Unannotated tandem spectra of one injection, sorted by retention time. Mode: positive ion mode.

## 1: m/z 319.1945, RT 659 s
Ion m/z | 107.0837 | 137.0976 | 149.0618 | 149.1338 | 155.0405 | 160.1019 | 161.1306 | 169.0993 | 171.0361 | 178.1141 | 186.0533 | 189.0464 | 195.0713 | 199.0640 | 221.0793 | 279.1261 | 317.1729 | 319.1936
rel_int | 6 | 6 | 5 | 5 | 5 | 4 | 5 | 4 | 5 | 4 | 6 | 5 | 5 | 5 | 4 | 4 | 4 | 100

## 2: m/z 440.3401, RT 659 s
Ion m/z | 105.0729 | 109.0993 | 111.1151 | 147.1140 | 175.1477 | 186.0558 | 203.1745 | 263.2338 | 283.2599 | 289.9513 | 319.1929 | 320.2010 | 321.1974 | 337.2042 | 338.2068 | 339.2098 | 345.1582 | 355.2152
rel_int | 5 | 4 | 3 | 5 | 4 | 3 | 3 | 3 | 3 | 3 | 69 | 12 | 3 | 100 | 21 | 7 | 3 | 15

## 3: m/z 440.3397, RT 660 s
Ion m/z | 97.9660 | 111.0775 | 121.1002 | 133.1019 | 135.1141 | 137.1309 | 147.1151 | 161.1294 | 207.1040 | 251.2017 | 319.1927 | 320.1958 | 321.2043 | 337.2032 | 338.2057 | 339.2143 | 341.1945 | 355.2151
rel_int | 5 | 5 | 5 | 8 | 9 | 6 | 5 | 6 | 6 | 7 | 100 | 13 | 8 | 70 | 37 | 7 | 6 | 17

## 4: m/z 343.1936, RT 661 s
Ion m/z | 98.9703 | 107.0825 | 110.9726 | 137.1302 | 167.1458 | 185.0417 | 237.1279 | 263.1279 | 267.1490 | 303.2175 | 304.2257 | 319.1935 | 320.1939 | 321.2276 | 337.2047 | 338.2102 | 341.2006 | 343.1941
rel_int | 6 | 12 | 8 | 7 | 7 | 5 | 8 | 7 | 6 | 13 | 6 | 71 | 16 | 9 | 100 | 18 | 7 | 19

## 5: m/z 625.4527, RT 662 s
Ion m/z | 303.2144 | 321.2293 | 322.2322 | 325.2081 | 337.1992 | 339.2370 | 343.1931 | 344.1982 | 361.2058 | 362.2064 | 413.9751 | 540.0052 | 541.0106 | 558.0159 | 605.4471 | 606.4572 | 622.0288 | 623.0296
rel_int | 6 | 9 | 7 | 8 | 7 | 8 | 60 | 7 | 17 | 6 | 6 | 15 | 6 | 6 | 18 | 8 | 100 | 37

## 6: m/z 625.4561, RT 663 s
Ion m/z | 303.2149 | 321.2274 | 322.2330 | 323.2218 | 325.2087 | 331.9507 | 343.1948 | 344.2000 | 361.2047 | 413.9680 | 475.9925 | 477.9950 | 540.0052 | 541.0084 | 558.0121 | 605.4478 | 622.0292 | 623.0285
rel_int | 8 | 8 | 6 | 5 | 6 | 6 | 41 | 11 | 12 | 7 | 7 | 6 | 16 | 6 | 6 | 9 | 100 | 37

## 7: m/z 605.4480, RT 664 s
Ion m/z | 183.0216 | 184.0732 | 208.2141 | 319.1943 | 321.2128 | 323.1830 | 325.2104 | 326.2161 | 327.2245 | 335.1626 | 337.2049 | 338.2129 | 339.2007 | 341.1984 | 369.2060 | 370.2133 | 544.3432 | 605.4551
rel_int | 3 | 5 | 3 | 5 | 5 | 9 | 100 | 22 | 5 | 6 | 8 | 4 | 6 | 13 | 9 | 4 | 4 | 4

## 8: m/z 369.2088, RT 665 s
Ion m/z | 110.9766 | 121.0972 | 137.0300 | 154.9860 | 156.9969 | 193.0519 | 195.0762 | 219.0724 | 224.0812 | 228.0979 | 229.0699 | 253.9757 | 276.9810 | 320.2007 | 331.2542 | 337.1980 | 338.2090 | 369.2100
rel_int | 20 | 24 | 14 | 14 | 15 | 18 | 14 | 21 | 14 | 14 | 14 | 14 | 14 | 16 | 15 | 23 | 18 | 100

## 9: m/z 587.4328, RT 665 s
Ion m/z | 112.1174 | 121.1015 | 175.1595 | 208.0589 | 263.0795 | 264.2461 | 304.2137 | 318.7544 | 319.1911 | 320.1987 | 321.2279 | 322.2234 | 337.2058 | 338.2061 | 341.6911 | 355.2220 | 527.3288 | 532.0659
rel_int | 8 | 9 | 8 | 8 | 8 | 10 | 8 | 9 | 84 | 37 | 22 | 12 | 100 | 21 | 8 | 11 | 8 | 8

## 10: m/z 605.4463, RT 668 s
Ion m/z | 171.1214 | 184.0726 | 194.1190 | 195.9653 | 230.0499 | 307.1970 | 323.1890 | 325.2095 | 326.2112 | 327.2203 | 331.7035 | 337.2079 | 339.2088 | 341.1957 | 369.2127 | 370.2731 | 503.1534 | 603.4324
rel_int | 5 | 16 | 6 | 5 | 5 | 6 | 8 | 100 | 21 | 14 | 5 | 13 | 6 | 7 | 11 | 6 | 5 | 9

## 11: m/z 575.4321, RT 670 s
Ion m/z | 175.1094 | 175.1463 | 177.1644 | 183.1237 | 263.1343 | 292.1513 | 295.1983 | 319.1168 | 319.1927 | 320.1996 | 337.2047 | 337.2651 | 339.2062 | 355.2133 | 410.1716 | 419.6822 | 521.6550 | 573.3989
rel_int | 9 | 8 | 9 | 9 | 9 | 10 | 8 | 8 | 74 | 10 | 100 | 8 | 10 | 12 | 8 | 9 | 8 | 11

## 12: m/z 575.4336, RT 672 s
Ion m/z | 97.0668 | 166.0668 | 186.9164 | 232.9295 | 237.2167 | 265.8012 | 319.1927 | 320.1994 | 321.2178 | 337.2028 | 338.2058 | 339.2090 | 355.2138 | 402.7406 | 451.2110 | 475.0613 | 555.4354 | 573.3989
rel_int | 7 | 7 | 7 | 7 | 6 | 7 | 86 | 15 | 7 | 100 | 18 | 8 | 11 | 7 | 7 | 7 | 7 | 13

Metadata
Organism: Mus musculus
MS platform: maXis
Preparation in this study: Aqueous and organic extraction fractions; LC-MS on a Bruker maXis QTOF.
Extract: aqueous
Study: Mouse dataset
